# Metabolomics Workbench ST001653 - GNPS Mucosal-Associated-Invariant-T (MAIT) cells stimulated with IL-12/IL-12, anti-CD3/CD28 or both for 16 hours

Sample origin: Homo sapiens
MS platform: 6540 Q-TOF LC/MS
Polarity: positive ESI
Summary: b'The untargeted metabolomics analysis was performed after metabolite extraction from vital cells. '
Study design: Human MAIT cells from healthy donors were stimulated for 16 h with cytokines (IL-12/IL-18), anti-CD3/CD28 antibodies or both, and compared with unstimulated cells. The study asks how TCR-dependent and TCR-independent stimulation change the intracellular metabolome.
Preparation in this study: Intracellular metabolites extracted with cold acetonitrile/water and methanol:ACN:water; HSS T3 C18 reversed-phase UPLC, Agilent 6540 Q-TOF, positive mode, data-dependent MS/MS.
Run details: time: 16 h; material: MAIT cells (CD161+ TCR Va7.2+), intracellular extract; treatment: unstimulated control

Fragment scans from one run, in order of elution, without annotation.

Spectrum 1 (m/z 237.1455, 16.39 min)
80.048,573
82.943,763
82.971,35
84.958,618
84.983,75
98.985,617
99.021,36
105.033,753
147.117,499
151.153,135
177.065,321
223.114,999
223.155,110
223.184,35
229.035,255

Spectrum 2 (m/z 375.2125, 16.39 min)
81.068,215
81.096,15
90.975,399
179.104,319
179.131,46
180.136,140
180.173,20
193.155,53
252.026,154
289.114,192
292.882,116
301.160,585
301.255,18
317.209,146
342.277,26
358.169,123
375.210,999

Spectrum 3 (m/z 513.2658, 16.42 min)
96.922,43
106.949,44
124.080,55
135.002,107
140.106,24
226.949,29
233.073,13
237.108,46
241.101,62
248.161,12
252.882,60
266.954,20
286.899,44
308.931,68
311.764,13
333.165,25
362.926,13
375.660,14
400.880,42
410.007,34
415.205,65
422.990,33
423.166,59
425.803,27
441.210,33
465.743,18
469.009,29
513.266,999

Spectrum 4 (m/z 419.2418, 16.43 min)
90.975,339
91.126,45
133.981,102
136.058,68
159.199,40
162.102,105
165.089,130
209.109,116
232.008,86
235.140,57
267.114,104
278.105,45
291.153,53
301.992,121
303.147,70
305.172,77
312.093,58
335.030,98
341.265,49
344.702,30
355.993,55
361.019,81
361.198,74
366.147,80
375.270,48
377.794,44
387.206,93
388.239,51
389.207,117
389.228,45
403.230,68
419.239,999

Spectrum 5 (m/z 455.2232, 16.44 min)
81.071,266
86.094,282
90.979,416
91.006,39
116.033,122
137.056,229
163.068,272
206.897,80
208.102,87
255.121,152
269.133,42
280.094,92
283.345,60
287.068,327
287.123,20
309.164,139
311.145,109
341.154,175
343.149,265
343.990,49
355.113,34
364.194,100
365.000,61
389.820,120
397.403,20
398.201,124
407.121,226
419.089,173
420.247,137
423.188,209
455.225,999

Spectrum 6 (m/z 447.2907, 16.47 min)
90.975,27
106.951,26
171.110,44
221.001,31
237.071,31
247.078,23
249.105,32
264.864,36
265.136,18
292.154,46
312.842,33
313.021,69
314.793,55
316.161,36
319.182,43
354.160,14
382.845,20
386.117,29
390.069,32
390.198,40
396.842,26
398.263,27
415.192,44
416.243,23
419.749,101
429.221,36
430.253,49
447.289,999

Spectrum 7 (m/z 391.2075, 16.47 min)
80.947,70
82.944,332
84.004,48
89.058,301
89.088,38
90.975,103
102.088,200
121.098,148
121.121,25
137.094,120
149.057,86
250.144,34
251.124,103
255.124,99
261.141,51
279.049,108
287.111,48
299.070,86
315.191,70
319.184,27
325.074,34
325.133,85
331.182,129
333.159,48
349.988,102
352.867,48
359.185,171
360.182,87
360.225,120
360.986,83
369.185,74
375.208,84
376.219,129
391.207,999

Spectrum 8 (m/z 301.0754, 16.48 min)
69.034,303
110.103,766
116.971,419
131.089,999
131.120,124
146.115,871
173.120,132
204.170,243
215.080,327
219.054,408
227.919,154
241.903,385
241.977,34
255.160,587
257.089,964
257.130,251
288.769,74

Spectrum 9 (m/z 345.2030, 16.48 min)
69.067,716
82.944,999
82.984,51
84.084,30
84.958,533
84.999,34
85.008,34
97.063,189
102.090,470
102.118,27
119.031,292
120.078,187
123.081,485
129.987,303
135.030,359
135.070,34
136.061,829
136.123,47
148.088,375
186.183,416
209.076,227
209.125,34
210.977,842
212.233,165
230.244,259
240.226,107
240.281,223
256.282,287
256.961,44
295.249,117
297.707,53
328.093,46
328.663,612
345.208,724

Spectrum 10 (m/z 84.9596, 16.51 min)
66.253,23
84.961,999

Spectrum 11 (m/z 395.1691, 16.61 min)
108.052,143
132.935,103
137.039,17
137.096,124
137.128,12
142.948,58
143.000,134
143.069,12
164.087,25
198.058,29
210.911,37
215.100,16
223.128,109
233.123,107
233.156,14
261.031,103
268.021,11
287.113,17
287.236,10
319.187,66
321.200,10
324.800,42
334.170,28
335.149,47
336.191,12
338.235,46
353.192,11
363.188,102
365.189,79
365.237,58
378.248,13
386.766,10
395.166,999

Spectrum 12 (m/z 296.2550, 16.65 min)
72.079,221
75.055,480
75.078,56
75.093,38
80.947,384
81.069,421
81.084,91
81.097,36
85.944,558
85.973,53
103.139,72
164.031,121
165.086,299
181.088,353
192.965,430
193.026,26
193.835,182
193.860,30
205.032,147
237.111,280
238.115,48
240.268,314
250.118,238
255.132,797
265.132,370
265.148,114
267.119,335
274.878,334
296.253,999

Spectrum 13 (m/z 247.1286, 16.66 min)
73.009,847
84.958,816
93.069,508
137.062,555
157.102,999
237.857,126

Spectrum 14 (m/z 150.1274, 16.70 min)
67.023,459
67.066,26
68.982,631
69.025,22
101.972,95
107.069,496
107.117,18
107.131,44
109.074,337
109.119,19
119.011,61
121.089,732
121.149,31
122.083,376
135.101,213
150.126,999

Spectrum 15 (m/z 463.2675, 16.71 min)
71.049,105
90.976,184
122.935,32
129.987,162
200.954,93
208.127,137
232.141,84
235.130,69
255.154,88
278.814,32
291.978,64
299.164,110
307.186,89
329.902,58
346.820,97
359.115,107
365.090,75
375.208,110
376.729,70
379.846,71
386.063,29
392.239,27
392.902,55
405.181,72
415.812,69
425.221,77
426.930,49
433.251,63
445.338,177
447.355,32
447.794,31
448.082,53
463.268,999

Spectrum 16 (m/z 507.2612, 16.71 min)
80.946,68
90.976,95
175.107,89
178.959,131
183.101,57
230.063,66
247.134,58
255.727,29
256.087,56
267.114,132
299.119,94
327.832,23
344.904,82
371.791,65
390.030,32
393.227,94
409.214,126
427.815,52
443.702,83
445.340,58
449.107,34
449.196,37
451.226,41
471.349,72
474.197,51
490.148,19
507.255,999

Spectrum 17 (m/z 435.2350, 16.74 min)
89.059,110
90.978,142
117.957,74
129.046,97
149.057,45
163.941,32
195.099,79
195.134,15
235.011,31
237.111,85
242.045,29
257.104,20
277.133,52
299.119,34
305.169,16
306.146,41
349.187,63
350.110,26
361.190,23
391.194,28
403.106,17
405.254,67
417.230,18
419.882,147
420.247,39
420.441,23
435.235,999

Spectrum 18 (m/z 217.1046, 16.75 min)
61.947,69
72.935,409
80.946,614
80.971,82
82.944,42
97.024,64
121.065,560
128.142,587
143.164,73
164.081,633
217.103,999

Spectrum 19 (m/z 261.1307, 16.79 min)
61.999,73
84.957,45
86.061,53
86.080,7
88.074,64
101.016,66
101.049,5
121.989,60
137.072,82
143.918,53
156.103,6
172.963,6
184.207,104
200.198,191
203.097,59
220.877,118
220.941,12
261.128,999

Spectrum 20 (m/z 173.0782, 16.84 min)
72.080,999
98.096,263
101.939,631
131.927,480
160.094,350

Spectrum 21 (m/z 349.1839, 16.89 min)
86.059,94
147.043,11
160.130,67
165.084,76
165.120,7
174.023,79
174.081,6
211.994,39
217.099,30
219.095,46
234.922,79
234.965,5
237.115,21
262.114,11
267.203,28
289.255,20
293.774,24
293.803,5
305.039,7
305.695,21
313.023,26
319.144,15
319.182,62
345.282,18
349.184,999

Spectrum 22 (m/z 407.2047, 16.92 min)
83.011,90
91.054,47
135.005,37
151.098,52
151.864,22
164.113,48
177.086,71
177.976,28
202.028,38
214.868,125
221.045,106
221.087,77
223.097,19
239.149,25
251.053,59
252.107,98
270.879,48
306.243,35
331.112,21
333.202,55
335.179,16
341.130,27
347.218,22
351.138,106
351.175,47
351.373,23
365.130,51
375.206,77
377.226,112
391.248,68
407.202,999

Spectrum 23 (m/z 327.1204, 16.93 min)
70.063,496
70.084,56
85.062,307
85.085,47
109.067,999
109.105,44
126.106,95
144.991,95
163.076,332
210.879,145
211.004,762
254.217,208
260.131,331
284.716,66
295.147,292
295.188,21

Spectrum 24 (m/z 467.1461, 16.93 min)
75.045,528
80.023,314
87.042,222
123.041,596
133.065,378
142.054,104
151.075,351
179.100,205
218.950,244
222.864,146
255.126,44
265.918,63
291.951,255
295.155,85
295.171,47
303.315,71
306.671,111
309.166,40
315.153,57
319.116,260
324.981,70
333.160,57
336.873,222
349.024,237
355.081,68
365.150,163
376.173,160
407.237,61
409.223,148
411.162,264
437.234,73
467.146,999

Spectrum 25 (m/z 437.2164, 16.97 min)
80.023,129
80.943,24
89.059,84
90.978,73
109.026,39
152.944,56
169.047,163
201.047,72
220.931,72
225.145,57
266.059,33
272.078,95
283.107,67
292.864,54
313.163,74
324.915,29
337.121,48
337.202,42
347.181,48
352.149,999
352.225,36
353.152,174
354.153,96
354.373,27
364.208,56
371.122,51
371.165,33
374.820,35
381.150,612
381.897,22
382.152,50
395.203,57
402.491,98
404.232,84
407.236,55
414.236,43

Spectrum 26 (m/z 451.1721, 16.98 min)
100.915,170
107.084,103
135.042,148
143.107,166
177.061,32
179.051,158
206.089,64
210.086,93
216.270,28
235.092,35
249.193,36
250.920,69
272.914,42
279.203,51
309.159,52
350.754,28
363.778,117
368.118,79
368.954,25
376.266,79
380.079,46
383.142,88
385.197,80
393.256,63
417.223,39
420.067,78
420.242,47
420.289,31
437.236,59
451.173,999

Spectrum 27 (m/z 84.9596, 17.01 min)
72.769,999
80.871,712

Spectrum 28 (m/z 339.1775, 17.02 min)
62.982,410
80.946,125
82.943,478
84.080,547
84.120,48
90.977,263
91.096,45
95.084,121
104.989,191
108.057,289
121.029,296
125.029,56
135.053,433
135.086,70
139.077,310
161.127,384
166.124,368
167.069,171
167.101,45
210.150,267
211.068,91
226.907,234
237.111,296
241.042,415
241.100,319
242.138,79
257.281,85
264.165,225
277.176,369
279.128,311
284.107,137
296.346,96
307.186,340
307.220,76
326.992,48
339.176,999

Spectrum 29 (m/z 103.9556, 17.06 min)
62.982,999
64.940,46
67.029,677
79.041,794
79.086,36

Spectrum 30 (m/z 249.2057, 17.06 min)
60.054,516
80.946,399
93.067,999
93.122,30
99.120,65
138.067,762
138.111,40
144.928,441
159.902,49
165.201,36
197.788,273
200.255,35
228.224,40
235.845,46
236.154,165
